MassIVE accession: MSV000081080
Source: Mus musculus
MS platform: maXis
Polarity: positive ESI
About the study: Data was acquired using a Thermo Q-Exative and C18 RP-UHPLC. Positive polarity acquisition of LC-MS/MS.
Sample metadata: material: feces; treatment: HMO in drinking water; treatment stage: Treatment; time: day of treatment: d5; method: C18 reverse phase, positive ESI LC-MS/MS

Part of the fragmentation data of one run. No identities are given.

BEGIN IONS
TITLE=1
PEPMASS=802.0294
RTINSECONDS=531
115.0744 4
140.0843 4
148.0677 4
205.1044 3
420.2401 3
469.3064 3
563.3895 3
651.4061 4
728.4984 4
758.0620 4
771.5478 3
772.5086 4
773.0213 5
802.0259 100
END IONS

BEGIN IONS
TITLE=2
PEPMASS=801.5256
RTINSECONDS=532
79.0629 4
99.0783 3
103.0384 3
115.0732 4
117.0907 4
144.0769 3
356.8877 3
361.1801 4
419.2694 3
621.4149 3
753.1543 3
772.5029 3
773.0271 3
801.5251 100
END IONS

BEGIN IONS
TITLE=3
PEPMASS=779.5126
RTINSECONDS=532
103.0380 3
115.0734 3
116.0843 2
117.0946 3
157.0971 2
447.2921 3
493.2824 2
549.3301 4
608.3617 3
665.9279 2
749.2640 3
750.5101 4
776.4937 4
779.5110 100
END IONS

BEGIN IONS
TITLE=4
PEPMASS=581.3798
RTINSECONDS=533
87.0449 18
88.9807 18
155.1064 21
172.0833 17
242.8472 17
350.9301 16
371.2308 17
373.2153 17
389.2468 19
431.2685 18
555.6772 18
579.3501 51
579.6819 20
581.3799 100
END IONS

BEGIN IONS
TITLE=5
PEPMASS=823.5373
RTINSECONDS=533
97.0624 9
115.0798 12
175.1316 25
258.7584 10
291.2155 9
303.2069 10
345.2961 10
373.2230 9
389.2423 14
402.2437 9
455.3249 10
794.5291 10
822.0276 9
823.5394 100
END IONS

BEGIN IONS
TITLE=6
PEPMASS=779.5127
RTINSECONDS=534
157.1023 4
185.8893 3
215.1446 3
375.1962 3
381.7509 2
389.2572 3
398.8499 2
447.2897 4
531.7640 3
549.3329 2
621.4128 2
661.9477 2
751.0044 5
779.5125 100
END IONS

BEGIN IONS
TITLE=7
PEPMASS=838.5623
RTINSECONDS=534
87.0446 6
117.0916 14
158.9660 7
235.1628 6
241.0925 5
339.0227 5
390.2065 5
399.1119 5
435.2595 5
621.4134 6
632.9399 6
802.0981 5
814.6969 5
838.5590 100
END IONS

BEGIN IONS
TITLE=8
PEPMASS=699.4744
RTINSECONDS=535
89.0614 1
117.0898 2
215.1402 2
331.2093 2
371.2410 2
389.2469 2
390.2430 2
403.2450 2
446.2839 1
447.2932 2
506.3458 2
563.3751 2
644.0836 2
699.4738 100
END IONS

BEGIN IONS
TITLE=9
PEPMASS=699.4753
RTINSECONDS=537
117.0921 3
305.1643 2
331.2078 2
349.1844 2
377.2069 2
389.2474 3
411.2484 2
447.2951 2
451.2448 2
505.3335 2
611.3563 2
621.4143 2
697.7390 2
699.4760 100
END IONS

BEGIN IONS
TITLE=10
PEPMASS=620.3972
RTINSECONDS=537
125.9922 9
331.9552 10
349.9682 9
353.9570 10
393.9684 35
413.9782 15
415.9718 18
455.9853 23
457.9860 8
475.9918 21
477.9892 36
540.0067 100
541.0084 8
558.0187 31
END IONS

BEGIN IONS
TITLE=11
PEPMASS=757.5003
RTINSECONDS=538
175.1340 4
213.1708 4
217.1101 4
233.0701 4
233.1662 4
389.2237 4
534.8354 4
550.2917 4
655.9568 4
728.5101 10
729.0002 8
729.5123 4
755.4471 8
757.4987 100
END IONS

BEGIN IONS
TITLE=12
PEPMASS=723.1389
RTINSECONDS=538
99.0823 13
233.1747 13
381.2385 12
433.2599 13
553.2430 15
609.4261 12
663.4319 17
663.4936 15
668.1202 17
685.4435 13
714.4865 12
720.4869 18
721.4889 46
723.1392 100
END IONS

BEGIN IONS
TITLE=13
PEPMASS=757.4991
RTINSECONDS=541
99.0788 19
106.0063 12
117.0931 14
179.1165 10
186.1261 10
313.1975 10
349.1893 10
447.2621 10
477.3039 10
621.4003 12
661.4515 13
697.7999 11
755.4426 15
757.4982 100
END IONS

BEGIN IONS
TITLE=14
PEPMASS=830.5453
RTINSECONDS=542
101.1009 5
144.0792 5
159.1431 5
361.1794 5
389.2458 5
477.2672 5
505.3346 5
709.4363 5
771.5027 5
786.1597 6
787.1749 6
801.5496 7
802.0295 5
830.5464 100
END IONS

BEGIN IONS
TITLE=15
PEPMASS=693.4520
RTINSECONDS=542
89.0595 7
133.0891 11
211.0947 9
407.2287 9
426.2367 12
445.2609 8
505.3495 9
563.3463 9
586.3907 10
634.0956 8
649.7343 8
690.5234 8
691.4446 7
693.4507 100
END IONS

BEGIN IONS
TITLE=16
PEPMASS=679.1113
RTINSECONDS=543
117.0924 9
133.0845 9
144.0792 18
195.1120 8
210.1167 13
405.2451 9
477.2746 10
581.3638 8
584.3568 8
611.3757 7
676.4139 11
677.4462 10
677.4842 12
679.1138 100
END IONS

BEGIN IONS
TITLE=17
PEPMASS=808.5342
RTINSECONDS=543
117.0880 7
173.1043 3
175.1321 5
186.1338 3
215.1478 4
375.2059 3
389.2487 4
447.2915 4
491.2830 3
563.3651 3
607.3585 3
621.4178 4
779.5212 5
808.5316 100
END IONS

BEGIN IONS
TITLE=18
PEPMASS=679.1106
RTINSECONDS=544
151.0686 9
157.1208 10
158.0915 9
195.1138 9
221.1386 11
353.2501 9
389.2434 10
491.2829 12
551.3646 9
585.3882 9
595.3642 10
636.9170 10
672.4328 11
679.1068 100
END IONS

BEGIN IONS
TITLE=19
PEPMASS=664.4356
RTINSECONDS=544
115.0755 5
117.0880 6
375.2379 5
388.2570 5
388.7468 5
389.2542 5
479.2737 5
531.6813 5
535.3547 6
585.8787 8
595.3555 5
605.0610 6
621.3947 6
664.4330 100
END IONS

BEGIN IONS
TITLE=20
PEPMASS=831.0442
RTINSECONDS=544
87.0485 7
215.1461 6
251.1530 6
371.2513 9
389.2534 12
409.2700 6
467.7997 6
505.3354 7
621.4375 6
681.4509 7
756.8027 7
801.5293 7
826.9933 7
831.0440 100
END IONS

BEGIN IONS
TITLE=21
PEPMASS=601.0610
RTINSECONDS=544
98.0618 29
117.0901 27
131.0718 28
151.0627 29
263.1836 27
301.1365 25
334.0047 29
424.2556 30
433.2423 26
447.2998 37
453.2605 27
563.1057 25
576.0339 28
601.0599 100
END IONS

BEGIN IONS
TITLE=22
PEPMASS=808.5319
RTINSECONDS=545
90.9796 4
117.0899 6
161.0887 4
166.0878 3
317.1649 4
331.2139 5
549.3206 5
720.1618 5
723.4542 3
757.1725 4
779.5355 5
786.8246 4
804.8330 4
808.5317 100
END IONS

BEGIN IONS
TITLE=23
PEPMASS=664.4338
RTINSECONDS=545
115.0741 9
157.1207 7
184.8878 6
349.1818 8
411.2400 6
419.2162 6
433.2717 8
455.2695 7
468.7892 7
535.3250 8
622.0350 8
661.4500 6
662.7283 7
664.4318 100
END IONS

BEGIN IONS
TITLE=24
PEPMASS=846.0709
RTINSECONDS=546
108.0878 6
115.0798 5
117.0901 5
144.0768 4
175.1337 5
233.1707 11
347.1417 4
393.2122 4
425.2520 4
448.2912 4
449.3168 4
779.4800 4
844.5532 6
846.0684 100
END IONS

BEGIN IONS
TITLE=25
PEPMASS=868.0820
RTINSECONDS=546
88.0474 7
103.0394 9
151.0851 7
161.1178 7
178.1228 7
184.8905 7
236.1698 8
709.4204 6
739.9657 7
786.1378 9
841.5464 12
865.8744 7
866.5459 26
868.0828 100
END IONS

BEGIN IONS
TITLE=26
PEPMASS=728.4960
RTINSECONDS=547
108.0837 2
117.0906 3
197.1161 2
255.1557 2
313.1946 2
389.2494 3
447.2931 2
448.2952 2
563.3674 2
621.4161 2
668.4592 2
685.4390 2
725.4547 3
728.4951 100
END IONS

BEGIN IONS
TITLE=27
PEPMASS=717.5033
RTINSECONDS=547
117.0899 39
175.1337 57
197.1139 35
233.1728 41
331.2066 26
389.2509 67
447.2930 81
448.2980 32
503.3189 32
505.3369 71
563.3759 100
621.4136 57
678.4456 30
679.4622 29
END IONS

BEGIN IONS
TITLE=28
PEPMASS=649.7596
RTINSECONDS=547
87.0653 7
159.1406 8
177.1107 7
233.1783 7
277.2142 8
295.1605 7
393.2075 10
408.9134 7
448.2893 10
563.3660 7
583.3907 7
607.4130 9
647.4141 8
649.7574 100
END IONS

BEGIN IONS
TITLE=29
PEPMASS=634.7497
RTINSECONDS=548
117.0904 8
133.0880 14
177.1134 9
194.1177 11
409.7540 10
437.2878 7
446.2852 9
505.3389 8
567.3365 9
625.3787 8
626.9298 7
632.1548 16
632.4130 21
634.7475 100
END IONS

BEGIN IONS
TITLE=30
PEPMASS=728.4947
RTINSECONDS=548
117.0909 2
331.2052 2
389.2492 2
447.2904 3
448.2948 2
505.3264 2
506.3504 1
563.3735 1
621.4172 2
668.1078 2
679.4622 1
725.4557 2
726.8107 1
728.4959 100
END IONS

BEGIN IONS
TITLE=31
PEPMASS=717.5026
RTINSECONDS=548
117.0915 47
175.1351 51
233.1763 25
313.1973 33
389.2516 62
447.2915 100
448.2922 39
505.3315 71
506.3326 26
563.3781 49
564.3866 25
621.4211 49
679.4622 43
713.8069 30
END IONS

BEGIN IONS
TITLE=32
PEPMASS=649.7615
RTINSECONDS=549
117.0929 9
161.1431 7
313.1945 6
389.2523 12
391.2516 6
440.2654 6
448.3060 7
462.2782 5
483.3105 6
505.3354 10
605.3936 6
609.3473 6
648.0682 5
649.7564 100
END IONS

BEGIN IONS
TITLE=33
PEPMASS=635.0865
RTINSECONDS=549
115.0712 13
184.8910 15
389.2395 12
410.8613 10
447.2866 17
453.2850 12
551.6307 10
599.8887 13
614.7178 12
620.8981 10
621.4309 13
632.3979 25
633.4688 12
635.0811 100
END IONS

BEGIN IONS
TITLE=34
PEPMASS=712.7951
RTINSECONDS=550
117.0896 7
133.0826 10
338.1876 7
347.1688 6
419.2522 6
469.2951 7
521.3241 8
609.3758 8
639.3844 7
653.4255 7
655.3307 6
710.7628 5
711.1054 6
712.7949 100
END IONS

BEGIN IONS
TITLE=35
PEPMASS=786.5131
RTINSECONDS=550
101.0962 5
117.0862 7
324.1790 5
343.1984 5
593.3923 9
621.4078 5
651.4118 6
679.4534 5
726.7987 7
742.1305 7
742.4787 8
757.5071 6
758.0164 7
786.5129 100
END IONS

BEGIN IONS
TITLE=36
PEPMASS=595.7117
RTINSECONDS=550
87.0455 26
145.8109 23
164.9214 23
331.2042 23
396.2175 25
404.7243 25
453.2833 53
453.7532 23
545.3680 33
550.2269 24
576.0511 43
592.6732 29
593.6910 25
595.7114 100
END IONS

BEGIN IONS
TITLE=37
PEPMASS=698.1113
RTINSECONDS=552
89.0563 7
157.1184 6
163.0998 6
166.0877 10
175.1345 6
177.1078 6
347.1935 9
462.2690 7
468.2831 8
552.3511 5
562.3475 6
650.0812 9
673.7432 9
698.1078 100
END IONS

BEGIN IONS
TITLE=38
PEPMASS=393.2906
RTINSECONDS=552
83.9409 7
121.0269 7
149.0208 100
150.0267 13
155.0792 8
158.9663 11
165.0886 9
181.0452 7
197.1316 8
215.0670 7
349.2276 14
351.1780 7
379.2130 9
393.2909 31
END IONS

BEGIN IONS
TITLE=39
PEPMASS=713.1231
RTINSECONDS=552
115.0738 6
117.0944 9
133.0849 8
177.1079 7
331.2026 5
352.2032 7
391.2206 6
491.3279 5
543.3337 5
653.4243 6
654.0795 5
678.4279 6
711.4151 10
713.1201 100
END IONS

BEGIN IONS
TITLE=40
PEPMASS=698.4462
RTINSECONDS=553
115.0745 6
151.0856 6
331.1841 4
469.2896 5
535.3442 5
548.3443 4
551.3409 5
555.3164 5
642.3700 4
672.4374 5
678.4176 5
684.9156 5
695.3159 4
698.4443 100
END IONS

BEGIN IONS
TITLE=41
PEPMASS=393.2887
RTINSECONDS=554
95.0850 8
121.0268 10
149.0213 100
150.0553 9
185.8891 8
189.0982 7
190.0398 7
212.0426 7
255.0611 8
281.1709 8
283.3232 8
349.2325 13
391.2820 24
393.2895 18
END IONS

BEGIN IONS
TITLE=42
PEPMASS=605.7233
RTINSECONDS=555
175.1262 9
305.1374 10
313.1884 8
327.2218 11
389.2417 8
402.2248 11
431.2633 9
435.2582 9
490.8320 8
506.2997 8
545.3522 8
563.3574 10
603.3969 10
605.7226 100
END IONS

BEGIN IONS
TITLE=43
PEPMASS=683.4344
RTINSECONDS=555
133.0814 5
175.1299 5
345.2052 4
375.2470 5
388.7365 5
389.2598 5
417.2539 5
419.2446 4
491.3051 7
497.3088 5
518.8338 5
621.3793 4
681.0797 8
683.4342 100
END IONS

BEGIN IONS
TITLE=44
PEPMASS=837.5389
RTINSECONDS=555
103.0353 5
184.8847 6
186.1166 8
233.1723 6
389.2447 7
470.2804 8
607.3836 5
679.4369 6
699.4525 6
730.7889 5
780.4996 5
790.8293 7
835.8815 5
837.5357 100
END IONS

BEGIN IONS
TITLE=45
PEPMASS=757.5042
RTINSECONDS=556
117.0904 3
175.1277 3
313.1927 4
389.2411 3
425.2513 3
433.2449 3
447.2873 3
476.2811 4
493.2739 3
505.3241 3
563.3661 4
725.4653 3
755.4509 5
757.5029 100
END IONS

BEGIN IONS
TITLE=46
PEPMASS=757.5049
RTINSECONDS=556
108.0840 4
117.0887 4
133.0867 4
144.0754 2
389.2445 2
446.2600 2
447.2869 3
448.2867 2
505.3251 2
563.3701 2
578.8482 2
621.4106 2
739.4597 2
757.5048 100
END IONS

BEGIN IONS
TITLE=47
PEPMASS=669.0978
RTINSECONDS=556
89.0585 5
115.0745 4
117.0919 6
133.0815 4
177.1073 6
233.1740 3
380.2195 4
403.2357 4
525.3481 3
622.0215 4
623.3850 3
629.3790 3
667.3944 7
669.0951 100
END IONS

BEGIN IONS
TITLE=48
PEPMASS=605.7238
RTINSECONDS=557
107.9675 10
117.0904 34
141.0129 9
174.0340 9
375.9256 9
380.7357 10
417.7701 9
419.2097 12
477.2474 16
491.3250 11
505.3246 20
553.3417 10
603.3951 15
605.7226 100
END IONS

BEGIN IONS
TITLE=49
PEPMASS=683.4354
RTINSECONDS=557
89.0606 5
117.0906 4
133.0854 4
157.1233 5
175.1324 6
239.1480 4
404.7450 5
447.2865 5
505.3215 5
539.3002 5
607.8738 4
629.7481 4
681.4209 9
683.4363 100
END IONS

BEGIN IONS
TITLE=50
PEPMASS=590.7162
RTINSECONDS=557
184.8924 11
381.2363 7
408.7542 6
440.7675 7
447.2743 7
447.3054 10
449.2675 6
496.3346 6
505.3243 7
522.7314 6
566.3424 6
587.8701 10
589.0660 6
590.7111 100
END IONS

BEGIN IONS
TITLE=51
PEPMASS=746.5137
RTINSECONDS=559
99.0797 34
117.0894 100
175.1317 49
233.1705 40
371.2356 31
389.2434 62
390.2532 34
447.2867 67
505.3283 74
506.3282 43
563.3660 38
621.4046 43
679.4499 45
693.0927 27
END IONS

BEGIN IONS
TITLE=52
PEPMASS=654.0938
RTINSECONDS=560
115.0732 4
117.0902 3
157.1024 3
367.2072 6
373.2380 3
389.2401 6
402.7556 4
421.2351 3
423.2694 4
435.2547 3
490.3035 5
521.2850 3
651.4206 5
654.0917 100
END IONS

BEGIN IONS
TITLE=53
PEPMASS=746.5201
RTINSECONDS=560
115.0743 50
117.0910 100
157.1217 41
175.1345 81
331.2075 37
372.2342 38
389.2485 71
447.2892 95
505.3328 77
563.3687 69
621.4111 57
679.4519 55
687.4490 40
737.4917 38
END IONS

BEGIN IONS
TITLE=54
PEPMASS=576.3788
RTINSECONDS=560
96.9267 8
117.0934 9
119.0669 8
144.0784 9
184.8851 12
307.6866 9
343.2195 12
389.2522 11
405.2439 11
447.2874 13
460.2730 9
463.2804 8
569.8589 10
576.3767 100
END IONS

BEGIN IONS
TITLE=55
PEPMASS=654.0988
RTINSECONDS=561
117.0911 7
396.2506 5
402.2605 4
446.2692 5
448.2982 4
463.2887 5
467.2852 6
482.8071 5
505.3298 8
581.3562 5
608.7260 5
636.1614 6
650.4051 5
654.0964 100
END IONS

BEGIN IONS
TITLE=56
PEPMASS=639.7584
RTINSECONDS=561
117.0920 6
132.1372 4
133.0834 5
157.1238 5
184.8910 5
233.1796 5
284.8153 4
389.2523 5
391.2330 4
454.2830 4
549.3652 6
563.3864 5
634.0662 4
639.7567 100
END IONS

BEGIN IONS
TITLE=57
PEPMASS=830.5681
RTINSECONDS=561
99.0831 2
175.1359 3
186.1268 2
332.2246 2
389.2615 2
419.2750 2
447.2950 2
505.3345 2
593.3956 3
709.4703 2
767.5044 2
810.1918 2
810.5342 2
830.5654 100
END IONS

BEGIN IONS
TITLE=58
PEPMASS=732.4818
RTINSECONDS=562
87.0451 4
89.0616 5
108.0860 5
117.0904 4
175.1345 5
345.1983 4
357.2245 4
363.1991 4
410.2531 4
455.2805 4
507.3165 4
511.3004 4
729.7980 5
732.4798 100
END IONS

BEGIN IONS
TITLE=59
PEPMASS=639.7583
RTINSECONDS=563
117.0914 10
184.8969 3
233.1750 4
349.1816 3
367.2178 4
371.2405 5
389.2523 5
390.2629 3
395.2504 3
445.2740 4
447.2875 6
505.3349 5
621.4169 4
639.7574 100
END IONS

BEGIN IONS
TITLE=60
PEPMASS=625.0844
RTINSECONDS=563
351.9621 3
373.9614 2
393.9720 7
455.9890 6
475.9958 4
477.9891 7
540.0087 14
541.0087 4
542.0137 3
558.0167 6
622.0311 100
623.0339 38
623.3750 3
625.0820 21
END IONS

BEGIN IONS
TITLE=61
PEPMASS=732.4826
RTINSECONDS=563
87.0483 7
133.1014 5
177.1136 5
233.1761 5
375.2258 5
391.2231 7
491.2850 5
535.3309 5
554.5165 5
623.3774 5
672.7880 5
673.1369 5
685.4442 5
732.4827 100
END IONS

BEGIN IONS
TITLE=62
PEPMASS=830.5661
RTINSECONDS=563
175.1288 4
291.2199 3
303.2112 2
313.1923 2
438.2854 3
447.2965 3
651.4371 2
700.7873 2
810.2089 4
810.5285 4
810.8610 3
826.5413 3
827.0053 3
830.5670 100
END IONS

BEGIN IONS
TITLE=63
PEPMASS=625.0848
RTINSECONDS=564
331.9551 4
393.9730 7
413.9782 3
415.9766 3
455.9897 7
475.9955 6
477.9890 5
540.0083 22
541.0139 5
558.0193 5
559.0226 4
622.0317 100
623.0340 36
625.0847 31
END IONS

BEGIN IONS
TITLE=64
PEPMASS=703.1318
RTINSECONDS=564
133.0885 3
144.0762 4
184.8941 4
323.1873 3
350.1928 3
410.2605 3
439.2751 3
504.3319 3
578.3581 3
656.7391 3
667.4240 3
700.0955 4
700.4432 5
703.1320 100
END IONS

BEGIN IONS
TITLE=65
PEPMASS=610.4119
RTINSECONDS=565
89.0613 7
99.0817 9
117.0910 9
133.0864 10
333.1857 8
405.2374 7
435.2599 7
449.2658 9
487.3272 9
549.3486 9
551.3395 8
563.3847 7
607.7150 9
610.4059 100
END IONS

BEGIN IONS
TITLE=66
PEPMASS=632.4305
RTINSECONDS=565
157.1265 78
158.9689 100
255.1763 73
329.1918 75
396.2462 74
409.2686 75
425.2615 71
425.7580 73
454.2897 98
483.8051 80
484.3156 84
605.7284 73
614.7358 75
630.0930 95
END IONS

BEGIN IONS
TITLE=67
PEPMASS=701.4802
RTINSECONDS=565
115.0755 67
133.0897 75
151.0906 71
349.1828 62
389.2523 90
396.2389 93
419.2557 100
438.2404 59
447.2822 60
526.3436 61
621.4188 59
651.4376 71
654.0775 73
697.7993 58
END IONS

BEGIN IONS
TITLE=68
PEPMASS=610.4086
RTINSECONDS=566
79.0633 4
185.8875 6
186.1268 5
233.1759 4
377.2165 5
380.2472 5
389.2443 6
410.2736 4
429.2788 5
435.2678 6
463.2905 7
505.3390 8
563.3854 5
610.4073 100
END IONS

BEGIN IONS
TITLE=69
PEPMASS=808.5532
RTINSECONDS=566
115.0779 3
117.0934 4
175.1265 2
215.1473 2
375.2363 3
433.2715 2
437.1880 2
446.2944 2
447.2921 3
549.3544 2
665.4379 2
680.4576 2
781.5287 2
808.5552 100
END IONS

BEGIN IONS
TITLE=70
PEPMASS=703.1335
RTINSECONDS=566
97.0648 2
175.1373 2
313.1916 3
361.2147 2
403.2280 2
447.2910 4
549.3685 3
549.8679 2
563.3840 3
611.3927 3
669.4023 3
700.4366 3
700.7827 2
703.1311 100
END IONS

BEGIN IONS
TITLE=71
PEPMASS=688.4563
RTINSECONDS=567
133.0866 4
157.1222 4
197.1156 3
305.1635 3
323.2030 3
396.2405 3
418.2629 4
433.2745 3
447.2821 3
477.3030 3
505.3343 3
519.3253 4
684.4429 3
688.4557 100
END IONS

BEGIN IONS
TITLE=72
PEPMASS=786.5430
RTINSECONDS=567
117.0927 4
157.1054 3
175.1344 2
177.1239 2
233.1741 2
244.1623 2
447.2971 4
505.3357 3
563.3780 5
679.4582 3
737.5068 2
766.1798 2
766.4969 2
786.5406 100
END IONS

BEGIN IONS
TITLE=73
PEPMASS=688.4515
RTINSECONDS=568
115.0756 6
117.0909 6
133.0828 3
157.1219 3
191.1226 3
233.1689 3
389.2260 3
402.7406 2
403.2498 3
433.2655 4
446.2655 2
541.3445 2
685.7728 3
688.4515 100
END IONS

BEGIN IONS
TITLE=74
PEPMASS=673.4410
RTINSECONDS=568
133.0861 3
175.1303 4
389.2522 3
419.2497 3
479.2878 3
490.2915 3
510.3104 3
563.3669 4
625.0730 3
652.4332 3
671.0963 4
671.4134 4
671.9291 5
673.4399 100
END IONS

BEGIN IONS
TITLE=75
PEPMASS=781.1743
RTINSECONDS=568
175.1353 12
186.1259 7
255.1564 7
387.2303 10
389.2483 18
447.2901 22
505.3323 13
563.3732 12
564.3731 8
621.4105 13
679.4565 11
727.4722 9
737.4938 8
781.1752 100
END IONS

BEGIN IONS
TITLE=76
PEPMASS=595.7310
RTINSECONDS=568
108.0853 5
115.0758 5
117.0916 7
293.2091 3
312.3286 6
389.2487 4
403.2275 3
405.2426 3
447.2911 7
504.3184 4
563.3748 4
579.3812 4
593.3828 7
595.7274 100
END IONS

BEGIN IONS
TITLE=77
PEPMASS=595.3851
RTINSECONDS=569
115.0722 5
117.0903 4
233.1701 5
273.1598 4
312.3190 4
350.2109 5
405.2380 10
417.2608 7
447.2899 6
449.2544 5
475.2887 6
563.3662 6
593.3682 6
595.3835 100
END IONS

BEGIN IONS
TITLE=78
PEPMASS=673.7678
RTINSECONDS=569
115.0715 4
133.0842 3
186.1217 2
349.1776 2
433.2732 2
447.2851 3
462.2702 2
505.3328 3
563.3588 2
564.8522 2
651.4155 3
670.7581 2
671.9128 3
673.7648 100
END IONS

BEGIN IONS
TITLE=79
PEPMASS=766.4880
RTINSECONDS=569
97.0620 5
101.0552 6
108.0853 7
115.0734 4
117.0900 13
166.0885 5
175.1313 4
188.1004 5
291.2112 4
343.2039 4
697.3927 4
708.1011 4
712.7824 4
766.4906 100
END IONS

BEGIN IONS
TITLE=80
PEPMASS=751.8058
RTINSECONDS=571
89.0580 2
144.0749 3
173.0991 3
367.2082 2
388.2307 3
393.1949 3
461.2689 2
476.2782 3
565.3305 3
651.4197 3
697.4226 3
703.1029 5
749.7751 3
751.8062 100
END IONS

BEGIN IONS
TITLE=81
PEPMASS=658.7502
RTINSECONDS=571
97.0637 4
133.0835 3
175.1261 3
184.8854 3
318.1867 2
322.1964 3
389.2373 3
431.2502 2
447.2772 3
519.3103 4
582.3365 2
599.3666 3
639.3890 3
658.7508 100
END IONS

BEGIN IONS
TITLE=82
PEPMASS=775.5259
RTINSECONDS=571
117.0880 70
157.1160 28
175.1281 87
313.1919 44
389.2385 63
390.2456 27
447.2797 100
505.3197 78
561.3412 29
563.3585 59
621.3994 47
679.4387 63
737.4825 55
738.4795 35
END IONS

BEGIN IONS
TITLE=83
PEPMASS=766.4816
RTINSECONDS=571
108.0826 7
115.0708 8
116.0742 4
117.0874 7
233.1670 6
319.1795 5
447.2729 7
525.3240 5
608.3844 4
619.3804 4
651.4125 4
707.1339 5
722.1210 7
766.4819 100
END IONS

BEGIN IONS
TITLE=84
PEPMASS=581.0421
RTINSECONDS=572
101.0563 4
125.0888 4
342.2202 4
343.2120 4
380.2313 8
380.6927 4
389.2361 5
419.2514 4
448.2854 4
454.7655 5
505.3111 4
578.8227 4
579.3311 24
581.0391 100
END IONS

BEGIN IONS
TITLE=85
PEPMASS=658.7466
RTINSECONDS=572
87.0419 3
103.0338 2
175.1246 3
177.1087 2
331.1955 3
363.1865 3
371.2317 4
447.2740 3
482.2921 3
505.3149 3
523.2925 3
563.3630 4
603.3854 3
658.7455 100
END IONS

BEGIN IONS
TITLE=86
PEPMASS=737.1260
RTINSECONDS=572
133.0827 5
166.0849 4
367.2076 3
419.2397 2
461.2747 2
527.2919 2
527.8109 2
548.3265 2
565.3389 2
682.7570 2
697.4048 2
734.1401 3
734.4533 2
737.1247 100
END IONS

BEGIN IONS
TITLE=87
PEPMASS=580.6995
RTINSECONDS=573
117.0845 7
246.0638 7
303.1685 7
327.2199 8
331.1954 6
342.7144 6
386.7295 6
389.2385 7
402.2418 6
433.2582 6
511.8091 8
540.3482 7
576.1003 6
580.6996 100
END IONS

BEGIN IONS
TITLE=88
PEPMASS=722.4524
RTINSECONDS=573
99.0767 3
361.2057 3
374.2222 3
425.2475 3
432.2542 4
463.2688 3
475.2849 3
482.2902 3
541.3220 3
668.4206 3
674.0851 4
719.4378 3
719.7587 4
722.4512 100
END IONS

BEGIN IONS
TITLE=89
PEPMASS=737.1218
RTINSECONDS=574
87.0412 3
115.0709 3
117.0872 4
133.0803 2
144.0693 3
319.1613 2
343.2048 2
438.2654 2
476.2884 3
483.2814 2
504.3051 3
563.3439 4
621.3734 2
737.1216 100
END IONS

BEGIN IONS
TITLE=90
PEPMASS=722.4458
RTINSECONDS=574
133.0802 2
381.2195 3
417.2408 3
439.2580 3
461.2713 3
468.2708 2
490.2822 3
667.4239 3
668.0659 3
697.4025 2
719.4266 3
720.4112 3
720.4493 3
722.4446 100
END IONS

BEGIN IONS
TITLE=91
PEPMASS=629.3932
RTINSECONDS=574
115.0685 7
157.1189 8
175.1246 8
184.8830 4
233.1694 5
319.1620 6
373.2154 7
377.2000 4
449.2531 5
477.2847 4
505.3231 5
626.6970 5
627.8779 5
629.3926 100
END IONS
